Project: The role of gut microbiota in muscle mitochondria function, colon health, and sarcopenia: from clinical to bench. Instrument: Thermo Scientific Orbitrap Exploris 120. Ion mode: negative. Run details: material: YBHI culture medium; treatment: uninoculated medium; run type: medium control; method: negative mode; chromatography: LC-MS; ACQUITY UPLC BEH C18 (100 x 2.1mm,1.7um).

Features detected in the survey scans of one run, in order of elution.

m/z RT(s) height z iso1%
528.3 142 1.8e6 1 25
199.1 142 1.3e6 - -
389.2 142 1.1e6 - -
170.1 142 9.7e5 - -
536.3 142 8.3e5 1 25
562.3 142 7.8e5 - -
691.3 142 2.7e5 1 51
707.3 142 2.1e5 - -
610.3 142 1.9e5 - -
738.4 142 1.5e5 - -
297.2 142 1.5e5 - -
461.2 142 9.3e5 1 23
457.2 142 8.3e5 - -
548.3 142 7.6e5 1 20
554.3 142 6.4e5 - -
404.2 142 6.2e5 - -
403.3 142 6.1e5 - -
463.3 142 5.5e5 - -
495.2 142 5.3e5 - -
437.2 142 5.0e5 - -
200.1 142 4.9e5 - -
510.3 142 3.8e5 - -
437.1 142 3.7e5 - -
664.3 142 3.2e5 1 51
608.2 142 3.2e5 1 41
532.3 142 3.2e5 - -
675.3 142 3.0e5 - -
444.2 142 2.9e5 - -
157.1 142 2.6e5 - -
419.2 142 2.5e5 - -
685.3 142 2.4e5 - -
513.2 142 2.2e5 - -
430.2 142 2.0e5 - -
282.2 142 1.9e5 - -
715.3 142 1.9e5 - -
623.3 142 1.9e5 - -
598.3 142 1.5e5 - -
544.3 143 3.0e6 1 26
634.3 143 2.9e6 1 38
546.3 143 2.4e6 1 22
639.3 143 1.7e6 - -
448.1 143 1.5e6 - -
487.2 143 1.4e6 1 25
511.2 143 1.2e6 - -
475.2 143 1.0e6 1 26
514.3 143 9.7e5 1 50
671.3 143 7.8e5 1 40
501.2 143 7.6e5 - -
613.4 143 6.4e5 1 30
541.1 143 4.8e5 - -
169.1 143 4.3e5 - -
381.2 143 4.2e5 - -
198.1 143 3.7e5 - -
212.1 143 3.7e5 - -
167.1 143 3.4e5 - -
360.2 143 3.0e5 - -
295.1 143 2.5e5 - -
211.1 143 2.4e5 - -
100.0 143 2.1e5 - -
369.2 143 2.1e5 - -
416.2 143 2.0e5 - -
273.2 143 1.9e5 - -
188.1 144 2.3e6 - -
348.1 144 2.3e6 1 15
629.4 144 1.3e6 1 30
625.3 144 1.3e6 1 52
375.2 144 1.1e6 - -
599.3 144 8.7e5 - -
518.3 144 8.2e5 - -
606.2 144 6.1e5 1 21
564.3 144 5.1e5 - -
255.2 144 4.5e5 - -
624.3 144 2.5e5 - -
650.3 144 2.2e5 - -
346.1 144 3.1e6 - -
242.1 144 2.3e6 - -
390.2 144 1.1e6 - -
659.3 144 5.2e5 1 39
433.2 144 3.9e5 - -
633.4 144 3.2e5 - -
603.4 144 3.2e5 - -
663.3 144 2.5e5 - -
617.4 144 1.7e5 - -
173.1 145 2.8e6 - -
590.3 145 9.0e5 1 33
435.2 145 3.8e5 - -
352.2 145 2.8e5 - -
593.3 145 2.6e5 - -
126.1 145 2.1e5 - -
195.1 145 2.0e5 - -
391.2 146 2.9e6 1 20
156.1 146 8.1e5 - -
275.1 146 6.8e5 1 19
207.1 146 6.6e5 - -
534.3 146 6.5e5 - -
673.4 146 6.2e5 1 41
105.0 146 4.3e5 - -
270.1 146 3.3e5 - -
600.2 146 2.2e6 1 38
177.0 146 2.0e6 - -
